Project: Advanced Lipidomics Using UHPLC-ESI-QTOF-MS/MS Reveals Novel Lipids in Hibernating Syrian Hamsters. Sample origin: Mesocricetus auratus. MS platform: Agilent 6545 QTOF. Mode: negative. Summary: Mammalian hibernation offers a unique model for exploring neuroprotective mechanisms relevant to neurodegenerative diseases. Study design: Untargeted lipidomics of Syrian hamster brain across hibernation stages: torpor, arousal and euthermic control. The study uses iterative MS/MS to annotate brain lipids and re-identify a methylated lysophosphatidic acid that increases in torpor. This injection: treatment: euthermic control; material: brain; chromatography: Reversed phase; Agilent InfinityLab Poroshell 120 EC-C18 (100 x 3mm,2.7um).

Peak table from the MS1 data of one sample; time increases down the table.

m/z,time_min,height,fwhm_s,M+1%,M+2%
896.985,15.68,1.3e3,291,-,-
997.012,15.78,2.1e3,346,25,-
419.238,15.81,1.6e3,247,-,-
882.981,15.83,1.0e3,195,-,-
489.189,15.88,1.1e3,136,-,-
446.963,15.90,1.1e3,67,-,-
298.155,15.91,1.1e3,97,-,-
605.023,15.92,1.4e3,26,-,-
1051.944,16.02,9.6e2,48,-,-
776.961,16.03,9.8e2,220,-,-
483.021,16.06,3.0e3,325,-,-
729.026,16.08,1.8e3,305,-,-
996.009,16.09,7.1e3,347,-,-
816.959,16.14,1.6e3,294,-,-
143.021,16.14,1.1e3,227,-,-
595.994,16.16,1.1e3,157,-,-
472.002,16.18,1.3e3,290,-,-
940.954,16.20,9.8e2,4,-,-
427.017,16.23,2.7e3,327,-,-
813.007,16.24,1.5e3,284,-,-
185.080,16.25,1.2e3,20,-,-
305.056,16.25,1.0e3,12,-,-
257.238,16.29,2.8e3,348,-,-
312.171,16.30,3.4e3,340,-,-
337.203,16.35,1.3e3,160,-,-
732.982,16.37,1.8e3,279,-,-
898.963,16.37,1.2e3,274,-,-
130.943,16.37,9.7e2,92,-,-
388.028,16.46,2.3e3,324,-,-
366.269,16.52,9.8e2,20,-,-
223.019,16.54,8.4e3,344,-,-
359.186,16.54,9.5e2,52,-,-
119.946,16.58,1.1e3,15,-,-
101.001,16.60,1.1e3,2,-,-
402.998,16.67,1.3e3,281,-,-
526.988,16.69,1.9e3,314,-,-
773.006,16.70,9.8e2,5,-,-
868.001,16.72,1.1e3,182,-,-
101.001,16.72,1.1e3,3,-,-
270.251,16.74,1.1e3,12,-,-
551.008,16.80,3.0e3,5,-,-
690.998,16.80,1.5e3,296,-,-
860.924,16.82,1.0e3,268,-,-
773.003,16.86,1.0e3,71,-,-
778.591,16.87,1.1e3,180,-,-
552.029,16.97,1.0e3,52,-,-
341.198,16.99,1.2e3,139,-,-
882.981,16.99,1.0e3,103,-,-
142.019,17.01,4.1e3,345,-,-
389.999,17.05,1.4e3,138,-,-
313.166,17.09,1.3e3,159,-,-
718.012,17.11,1.3e3,247,-,-
353.202,17.11,1.1e3,40,-,-
101.001,17.12,1.3e3,2,-,-
687.023,17.13,9.6e2,125,-,-
101.060,17.13,9.5e2,34,-,-
605.022,17.18,1.3e3,75,-,-
806.987,17.18,1.1e3,352,-,-
444.983,17.24,1.8e3,311,-,-
322.966,17.25,1.6e3,213,-,-
353.202,17.31,1.1e3,48,-,-
132.922,17.40,2.9e3,331,-,-
608.992,17.41,2.0e3,301,-,-
116.972,17.43,4.7e3,328,-,-
446.965,17.44,1.0e3,8,-,-
570.972,17.44,9.9e2,285,-,-
348.013,17.48,1.1e3,55,-,-
687.023,17.52,9.7e2,30,-,-
605.024,17.54,1.2e3,33,-,-
118.969,17.56,1.7e3,312,-,-
421.202,17.56,1.4e3,345,-,-
282.950,17.57,9.8e2,26,-,-
143.990,17.58,5.0e3,311,-,-
940.952,17.63,9.9e2,4,-,-
486.972,17.63,2.1e3,299,-,-
568.975,17.64,2.4e3,296,-,-
101.001,17.65,1.4e3,14,-,-
297.151,17.66,4.9e3,343,-,-
692.968,17.66,1.5e3,297,-,-
446.962,17.68,1.2e3,31,-,-
689.015,17.72,1.5e3,297,-,-
146.964,17.84,2.5e3,267,-,-
650.978,17.84,1.7e3,297,-,-
101.001,17.88,1.3e3,4,-,-
485.001,17.89,1.6e3,319,-,-
327.182,17.89,1.2e3,6,-,-
265.007,17.91,2.3e3,313,-,-
776.960,17.92,9.5e2,14,-,-
101.933,17.93,7.0e3,342,-,-
804.935,17.93,9.7e2,46,-,-
429.013,17.94,5.8e3,300,-,-
121.029,17.94,1.8e3,12,-,-
880.997,17.94,1.3e3,292,-,-
115.919,17.95,5.2e3,336,-,-
633.018,17.95,2.6e3,311,-,-
102.931,17.95,2.2e3,338,-,-
844.950,17.95,1.6e3,137,-,-
938.989,17.95,1.4e3,225,-,-
900.943,17.95,1.2e3,280,-,-
717.010,17.96,6.2e3,258,-,-
841.001,17.96,6.1e3,187,21,11
757.021,17.96,5.5e3,9,-,-
923.004,17.96,4.6e3,5,27,-
551.024,17.96,4.4e3,267,17,-
814.988,17.96,2.1e3,299,-,-
856.973,17.96,1.9e3,236,28,-
758.999,17.96,1.7e3,138,-,-
895.009,17.96,1.3e3,297,-,-
924.979,17.97,3.1e3,6,29,-
884.963,17.97,2.6e3,8,23,-
964.993,17.97,2.1e3,4,-,-
187.096,17.97,1.7e3,18,-,-
839.025,17.97,1.5e3,23,-,-
1170.987,17.97,1.3e3,4,-,-
1046.994,17.97,1.2e3,12,-,-
1088.983,17.97,1.2e3,5,-,-
554.978,17.97,1.1e3,4,-,-
145.049,17.97,9.6e2,16,-,-
635.008,17.98,2.3e3,105,-,-
553.005,17.98,1.8e3,10,-,-
512.990,17.98,1.2e3,4,-,-
492.969,17.98,3.2e3,4,15,-
184.896,17.98,3.0e3,3,20,48
183.004,17.98,2.9e3,302,-,-
306.995,17.98,2.4e3,4,-,-
656.975,17.98,2.3e3,3,24,-
842.591,17.98,1.6e3,9,-,-
780.966,17.98,1.5e3,4,33,-
1039.924,17.98,1.3e3,6,39,-
816.575,17.98,1.2e3,12,72,-
101.002,17.98,1.1e3,4,-,-
844.605,17.98,1.1e3,4,-,-
224.911,17.98,1.1e3,3,-,-
430.986,17.98,1.1e3,6,-,-
116.928,17.99,5.5e3,11,-,-
1020.024,17.99,2.8e3,3,25,-
120.923,17.99,2.7e3,6,-,-
574.972,17.99,2.4e3,4,-,-
410.966,17.99,2.2e3,4,-,-
124.966,17.99,2.2e3,4,-,-
471.001,17.99,1.9e3,4,-,-
698.963,17.99,1.8e3,4,28,-
388.998,17.99,1.3e3,5,-,-
204.972,17.99,1.3e3,4,-,-
616.960,17.99,1.2e3,3,-,-
188.898,17.99,1.1e3,2,-,-
328.963,17.99,1.0e3,4,-,-
268.927,18.00,1.0e3,3,-,-
249.067,18.01,1.9e3,3,-,-
117.019,18.01,1.6e3,9,-,-
187.014,18.02,2.7e3,3,-,-
446.955,18.02,1.6e3,3,-,-
186.017,18.02,1.4e3,3,-,-
277.099,18.02,1.1e3,2,-,-
115.003,18.02,9.8e2,2,-,-
211.062,18.03,2.9e3,9,16,-
200.945,18.03,2.9e3,3,-,-
282.949,18.03,2.6e3,4,-,-
106.989,18.03,2.1e3,3,-,-
178.841,18.03,2.1e3,7,-,-
215.046,18.03,1.7e3,3,-,-
364.952,18.03,1.6e3,4,-,-
214.049,18.03,1.4e3,3,-,-
528.961,18.03,1.4e3,8,-,-
610.967,18.03,1.2e3,177,-,-
149.979,18.03,1.7e3,5,-,-
171.065,18.03,1.5e3,13,-,-
176.843,18.03,1.4e3,6,-,-
180.839,18.03,1.1e3,6,-,-
151.995,18.04,8.0e3,3,-,-
172.998,18.04,1.9e3,3,-,-
131.034,18.04,1.4e3,8,-,-
172.002,18.04,1.3e3,3,-,-
150.999,18.04,1.1e3,4,-,-
1006.010,18.04,1.1e3,5,-,-
184.944,18.07,3.1e3,5,-,-
110.007,18.07,1.1e3,11,-,-
182.948,18.07,1.1e3,2,-,-
469.007,18.11,9.6e2,9,-,-
1579.976,18.17,3.9e3,2,-,-
115.003,18.23,1.7e3,24,-,-
191.019,18.23,9.8e2,8,-,-
169.972,18.58,9.8e2,23,-,-
172.998,18.71,1.1e3,4,-,-
